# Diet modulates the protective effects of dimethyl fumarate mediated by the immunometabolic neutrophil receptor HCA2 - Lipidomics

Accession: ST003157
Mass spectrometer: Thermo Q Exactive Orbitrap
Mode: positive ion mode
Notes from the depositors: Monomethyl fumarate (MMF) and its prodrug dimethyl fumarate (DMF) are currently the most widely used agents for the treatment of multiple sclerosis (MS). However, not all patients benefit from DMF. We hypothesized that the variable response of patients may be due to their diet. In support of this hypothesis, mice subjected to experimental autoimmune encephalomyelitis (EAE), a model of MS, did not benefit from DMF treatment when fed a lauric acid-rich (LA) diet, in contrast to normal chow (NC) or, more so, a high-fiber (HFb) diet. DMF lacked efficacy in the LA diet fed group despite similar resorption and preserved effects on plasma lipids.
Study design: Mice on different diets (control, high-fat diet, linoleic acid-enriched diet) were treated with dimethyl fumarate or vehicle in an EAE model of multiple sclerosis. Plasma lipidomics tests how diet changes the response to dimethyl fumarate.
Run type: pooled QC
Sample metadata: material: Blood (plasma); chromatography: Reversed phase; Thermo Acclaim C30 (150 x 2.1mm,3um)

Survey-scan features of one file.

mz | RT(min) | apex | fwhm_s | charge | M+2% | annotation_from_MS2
1779.534 | 20.40 | 5.3e7 | 14 | 1 | 63 |
1732.459 | 20.40 | 4.5e7 | 14 | 1 | 72 |
882.762 | 20.40 | 3.9e7 | 14 | - | - |
1784.489 | 20.40 | 3.1e7 | 20 | 1 | 67 |
953.755 | 20.40 | 3.0e7 | 19 | 1 | - |
1803.536 | 20.40 | 2.1e7 | 16 | 1 | - |
974.814 | 20.45 | 9.9e7 | 30 | 1 | - | C63H108NO6+
910.784 | 20.45 | 2.1e7 | 19 | 1 | - |
1777.520 | 20.45 | 1.7e7 | 22 | 1 | - |
1808.484 | 20.45 | 1.4e7 | 16 | 1 | - |
1783.474 | 20.45 | 1.4e7 | 19 | - | - |
808.739 | 20.49 | 2.2e7 | 14 | 1 | 19 |
860.770 | 20.54 | 1.6e8 | 11 | 1 | 19 | TG 51:3, C54H98O6 [M+NH4]+
1000.832 | 20.54 | 5.5e7 | 11 | 1 | 24 | TG 62:10, C65H106O6 [M+NH4]+
865.726 | 20.54 | 1.7e7 | 11 | - | - |
936.799 | 20.54 | 1.4e7 | 22 | 1 | - | C60H106NO6+
924.800 | 20.59 | 1.4e9 | 14 | 1 | - |
929.755 | 20.59 | 1.2e8 | 11 | 1 | - | C59H102O6 [M+Na]+
886.786 | 20.59 | 9.5e7 | 14 | 1 | 23 | TG 53:4, C56H100O6 [M+NH4]+
1810.502 | 20.59 | 3.0e7 | 20 | 1 | 66 |
625.518 | 20.59 | 2.9e7 | 14 | 1 | - |
955.769 | 20.59 | 2.7e7 | 17 | 1 | 23 |
1805.547 | 20.59 | 2.6e7 | 22 | 1 | 87 |
1831.563 | 20.59 | 1.8e7 | 20 | 1 | 75 |
1836.518 | 20.59 | 1.5e7 | 11 | 1 | 81 |
950.815 | 20.64 | 3.1e8 | 25 | 1 | - |
976.831 | 20.64 | 9.8e7 | 22 | 1 | - | TG 60:8, C63H106O6 [M+NH4]+
834.754 | 20.64 | 8.9e7 | 17 | 1 | - | TG 49:2, C52H96O6 [M+NH4]+
912.799 | 20.64 | 2.4e7 | 25 | 1 | - | TG 55:5, C58H102O6 [M+NH4]+
1715.503 | 20.64 | 1.5e7 | 9 | 1 | 86 |
848.771 | 20.68 | 2.4e9 | 16 | 1 | 18 |
829.799 | 20.68 | 1.1e9 | 11 | - | - |
822.755 | 20.68 | 1.0e9 | 11 | 1 | 17 |
549.488 | 20.68 | 2.6e8 | 11 | 1 | - | C35H65O4+
523.472 | 20.68 | 1.3e8 | 14 | 1 | 7 | C33H64O5 [M+H-H2O]+
853.725 | 20.68 | 1.1e8 | 16 | 1 | - |
1661.541 | 20.68 | 7.2e7 | 8 | - | - |
1653.492 | 20.68 | 6.8e7 | 11 | 1 | 66 |
827.711 | 20.68 | 4.5e7 | 14 | 1 | 31 |
1665.487 | 20.68 | 3.4e7 | 8 | - | - |
1658.446 | 20.68 | 2.8e7 | 11 | 1 | - |
1756.541 | 20.68 | 2.7e7 | 11 | - | - |
1628.478 | 20.68 | 2.6e7 | 8 | - | - |
1730.524 | 20.68 | 2.3e7 | 11 | - | - |
1691.505 | 20.68 | 1.6e7 | 14 | 1 | - |
577.519 | 20.73 | 2.7e8 | 16 | 1 | 9 |
796.739 | 20.73 | 1.3e8 | 13 | 1 | 16 | TG 46:0, C49H94O6 [M+NH4]+
1679.507 | 20.73 | 9.2e7 | 11 | 1 | 73 |
1684.458 | 20.73 | 3.2e7 | 13 | 1 | 65 |
1686.561 | 20.73 | 3.2e7 | 11 | 1 | 85 |
1782.555 | 20.73 | 2.1e7 | 16 | - | - |
1713.583 | 20.73 | 1.9e7 | 11 | - | - |
1808.573 | 20.73 | 1.6e7 | 16 | - | - |
874.787 | 20.77 | 4.9e9 | 13 | 1 | 20 |
900.801 | 20.77 | 2.6e9 | 16 | 1 | - |
601.519 | 20.77 | 4.0e8 | 11 | 1 | - | C39H70O5 [M+H-H2O]+
575.503 | 20.77 | 3.3e8 | 16 | 1 | - | C37H67O4+
1731.538 | 20.77 | 1.9e8 | 11 | 1 | 72 |
879.741 | 20.77 | 1.7e8 | 16 | 1 | - |
1757.553 | 20.77 | 1.2e8 | 13 | 1 | 84 |
1705.522 | 20.77 | 1.2e8 | 13 | 1 | 70 |
1736.489 | 20.77 | 6.6e7 | 13 | 1 | 73 |
551.504 | 20.77 | 5.1e7 | 16 | 1 | 7 |
1710.473 | 20.77 | 4.1e7 | 13 | 1 | 78 |
857.760 | 20.77 | 3.8e7 | 13 | 1 | 22 |
875.719 | 20.77 | 1.7e7 | 11 | - | - |
875.879 | 20.77 | 1.6e7 | 13 | - | - |
1762.505 | 20.81 | 5.0e7 | 13 | 1 | 76 |
1783.567 | 20.81 | 4.7e7 | 16 | 1 | 75 |
884.779 | 20.81 | 1.8e7 | 16 | - | - |
905.756 | 20.86 | 1.1e8 | 19 | 1 | - |
599.503 | 20.86 | 2.3e7 | 11 | 1 | - |
1788.521 | 20.86 | 2.2e7 | 16 | 1 | 82 |
1809.581 | 20.86 | 1.8e7 | 16 | 1 | 74 |
926.816 | 20.90 | 8.9e8 | 16 | 1 | - | TG 56:5, C59H104O6 [M+NH4]+
862.787 | 20.90 | 2.0e8 | 14 | 1 | 20 | TG 51:2, C54H100O6 [M+NH4]+
836.771 | 20.90 | 6.8e7 | 14 | 1 | 19 | TG 49:1, C52H98O6 [M+NH4]+
688.603 | 20.90 | 3.2e7 | 11 | 1 | - | CE 20:5, C47H74O2 [M+NH4]+
627.535 | 20.90 | 2.3e7 | 14 | 1 | - |
563.503 | 20.90 | 1.4e7 | 16 | - | - | C36H67O4+
952.832 | 20.95 | 3.6e8 | 11 | 1 | - | TG 58:6, C61H106O6 [M+NH4]+
888.802 | 20.95 | 2.2e8 | 11 | 1 | 19 |
978.847 | 20.95 | 1.0e8 | 11 | 1 | 24 |
931.771 | 20.95 | 7.4e7 | 14 | 1 | - |
914.816 | 20.95 | 6.1e7 | 14 | 1 | - | TG 55:4, C58H104O6 [M+NH4]+
957.788 | 20.95 | 3.5e7 | 11 | 1 | - |
867.741 | 20.95 | 2.2e7 | 11 | - | - |
810.755 | 20.95 | 2.1e7 | 11 | 1 | - |
714.619 | 21.00 | 1.3e9 | 8 | 1 | 15 |
697.592 | 21.00 | 3.3e7 | 8 | - | - |
1573.387 | 21.04 | 4.2e7 | 8 | 1 | 65 |
1578.340 | 21.04 | 1.4e7 | 11 | 1 | 63 |
876.803 | 21.09 | 6.0e9 | 11 | 1 | 20 | TG 52:2, C55H102O6 [M+NH4]+
902.817 | 21.09 | 2.0e9 | 16 | 1 | 22 | TG 54:3, C57H104O6 [M+NH4]+
850.787 | 21.09 | 1.5e9 | 13 | 1 | 18 |
577.519 | 21.09 | 7.2e8 | 11 | 1 | 9 |
603.535 | 21.09 | 5.5e8 | 11 | 1 | 9 | C39H72O5 [M+H-H2O]+
881.756 | 21.09 | 2.4e8 | 13 | 1 | 23 | C55H102O6 [M+Na]+
1735.570 | 21.09 | 1.7e8 | 11 | 1 | - |
1740.523 | 21.09 | 7.8e7 | 11 | 1 | 84 |
1761.585 | 21.09 | 7.7e7 | 11 | 1 | - |
1709.554 | 21.09 | 7.6e7 | 14 | - | - |
1714.508 | 21.09 | 4.7e7 | 14 | - | - |
1766.537 | 21.09 | 4.2e7 | 11 | 1 | 82 |
1787.601 | 21.09 | 2.4e7 | 11 | 1 | - |
877.736 | 21.09 | 1.7e7 | 11 | - | - |
860.779 | 21.09 | 1.5e7 | 13 | 1 | - |
928.832 | 21.13 | 4.8e8 | 14 | 1 | - |
824.771 | 21.13 | 1.7e8 | 11 | 1 | 18 |
907.771 | 21.13 | 1.2e8 | 16 | 1 | - |
551.504 | 21.13 | 1.1e8 | 13 | 1 | 10 | C35H67O4+
664.603 | 21.13 | 7.5e7 | 8 | 1 | 15 |
855.742 | 21.13 | 6.8e7 | 13 | 1 | 16 |
1312.176 | 21.13 | 3.2e7 | 8 | - | - |
629.551 | 21.13 | 2.3e7 | 11 | 1 | - |
1361.188 | 21.13 | 1.7e7 | 14 | - | - |
1792.553 | 21.13 | 1.4e7 | 11 | 1 | 91 |
954.848 | 21.18 | 9.7e7 | 14 | 1 | - | C61H112NO6+
933.787 | 21.18 | 3.8e7 | 11 | 1 | - |
1554.340 | 21.18 | 1.4e7 | 11 | 1 | - |
890.817 | 21.22 | 9.6e7 | 14 | 1 | 18 | TG 53:2, C56H104O6 [M+NH4]+
690.619 | 21.27 | 2.8e9 | 11 | 1 | 14 | CE 20:4, C47H76O2 [M+NH4]+
1363.205 | 21.27 | 2.1e9 | 11 | 1 | 53 |
369.351 | 21.27 | 2.1e9 | 11 | 1 | 4 | C27H45+
673.592 | 21.27 | 1.0e8 | 11 | 1 | - |
2035.786 | 21.27 | 5.5e7 | 11 | 1 | - |
1041.936 | 21.27 | 4.9e7 | 11 | 1 | 33 |
864.801 | 21.27 | 3.9e7 | 16 | 1 | 18 | TG 51:1, C54H102O6 [M+NH4]+
916.832 | 21.27 | 3.4e7 | 16 | 1 | - | TG 55:3, C58H106O6 [M+NH4]+
695.573 | 21.31 | 3.0e8 | 14 | 1 | 13 |
1368.156 | 21.31 | 7.0e7 | 14 | 1 | 49 |
838.786 | 21.31 | 1.4e7 | 14 | 1 | - | TG 49:0, C52H100O6 [M+NH4]+
716.634 | 21.36 | 2.3e8 | 11 | 1 | 15 |
1389.218 | 21.36 | 1.2e8 | 11 | 1 | 61 |
1377.219 | 21.36 | 8.2e7 | 8 | - | - |
631.566 | 21.36 | 4.8e7 | 8 | 1 | 10 |
942.849 | 21.36 | 1.5e7 | 11 | 1 | - | TG 57:4, C60H108O6 [M+NH4]+
1351.205 | 21.36 | 1.4e7 | 11 | 1 | 77 |
904.833 | 21.40 | 1.2e9 | 11 | 1 | 22 | TG 54:2, C57H106O6 [M+NH4]+
878.818 | 21.40 | 8.2e8 | 11 | 1 | 19 |
930.848 | 21.40 | 4.1e8 | 14 | 1 | 22 |
852.802 | 21.40 | 1.4e8 | 8 | 1 | 17 |
909.787 | 21.40 | 1.3e8 | 11 | 1 | 19 |
605.550 | 21.40 | 1.1e8 | 11 | 1 | - | C39H73O4+
883.772 | 21.40 | 8.3e7 | 11 | 1 | 21 | C55H104O6 [M+Na]+
956.863 | 21.40 | 6.9e7 | 14 | 1 | - |
704.634 | 21.40 | 6.9e7 | 11 | 1 | - | C48H82NO2+
721.589 | 21.40 | 5.8e7 | 11 | 1 | 13 |
383.367 | 21.40 | 5.2e7 | 11 | 1 | - |
579.535 | 21.40 | 5.0e7 | 11 | 1 | 8 |
935.803 | 21.40 | 4.1e7 | 11 | 1 | 19 |
1263.173 | 21.45 | 4.9e8 | 14 | 1 | 46 | C86H152NO4+
640.603 | 21.45 | 1.6e8 | 8 | 1 | 11 |
991.921 | 21.45 | 5.5e7 | 8 | - | - |
1313.188 | 21.45 | 5.1e7 | 8 | 1 | - |
1339.202 | 21.45 | 4.8e7 | 11 | 1 | - |
1268.127 | 21.45 | 4.1e7 | 8 | - | - |
1327.202 | 21.45 | 1.7e7 | 14 | - | - |
1290.192 | 21.50 | 4.8e8 | 11 | - | - |
1937.771 | 21.50 | 7.5e7 | 11 | 1 | 107 |
1914.766 | 21.50 | 3.4e7 | 11 | - | - |
666.619 | 21.54 | 1.8e9 | 11 | 1 | 12 | CE 18:2, C45H76O2 [M+NH4]+
1315.205 | 21.54 | 1.7e9 | 11 | 1 | 50 | C90H156NO4+
1963.787 | 21.54 | 1.4e8 | 11 | 1 | - |
1017.936 | 21.54 | 1.3e8 | 11 | 1 | 32 |
1298.179 | 21.54 | 2.9e7 | 11 | 1 | 46 |
1237.156 | 21.54 | 2.5e7 | 11 | 1 | 41 |
649.592 | 21.54 | 2.5e7 | 11 | 1 | - |
1341.218 | 21.59 | 3.3e8 | 11 | 1 | 51 |
692.634 | 21.59 | 2.8e8 | 14 | 1 | 13 | CE 20:3, C47H78O2 [M+NH4]+
671.573 | 21.59 | 1.6e8 | 22 | 1 | - |
1320.157 | 21.59 | 5.4e7 | 17 | 1 | 51 |
1989.800 | 21.59 | 2.1e7 | 11 | 1 | 96 |
918.848 | 21.59 | 1.7e7 | 17 | 1 | - | C58H112NO6+
697.589 | 21.63 | 7.5e7 | 11 | 1 | 19 |
1329.219 | 21.63 | 7.2e7 | 14 | 1 | - |
1367.234 | 21.63 | 4.7e7 | 14 | 1 | 50 |
383.367 | 21.63 | 4.1e7 | 14 | 1 | - |
680.634 | 21.63 | 4.1e7 | 11 | 1 | - |
1346.172 | 21.63 | 2.9e7 | 11 | 1 | 58 |
862.822 | 21.63 | 2.4e7 | 14 | 1 | - | C55H108NO5+
888.838 | 21.63 | 1.7e7 | 14 | 1 | - | C57H110NO5+
810.791 | 21.63 | 1.6e7 | 11 | 1 | - |
836.806 | 21.63 | 1.5e7 | 11 | 1 | - | C53H102O5 [M+NH4]+
906.849 | 21.68 | 1.4e8 | 11 | 1 | 21 |
1303.205 | 21.68 | 4.7e7 | 11 | 1 | 63 |
1355.234 | 21.68 | 2.2e7 | 11 | 1 | 62 |
565.555 | 21.68 | 2.0e7 | 17 | 1 | 8 |
932.864 | 21.73 | 1.2e8 | 14 | 1 | 23 |
958.880 | 21.73 | 1.1e8 | 11 | 1 | - | TG 58:3, C61H112O6 [M+NH4]+
880.833 | 21.73 | 4.8e7 | 11 | 1 | 20 |
397.383 | 21.73 | 2.9e7 | 11 | 1 | 4 |
911.804 | 21.73 | 1.8e7 | 11 | 1 | - |
937.819 | 21.73 | 1.7e7 | 14 | 1 | - |
963.835 | 21.73 | 1.5e7 | 11 | 1 | - |
984.896 | 21.77 | 3.9e7 | 14 | 1 | - | TG 60:4, C63H114O6 [M+NH4]+
1333.319 | 21.82 | 2.0e8 | 9 | 1 | 46 |
1331.229 | 21.82 | 5.5e7 | 22 | 1 | - |
1325.271 | 21.82 | 5.2e7 | 11 | - | - |
1338.272 | 21.82 | 1.4e7 | 9 | 1 | 42 |
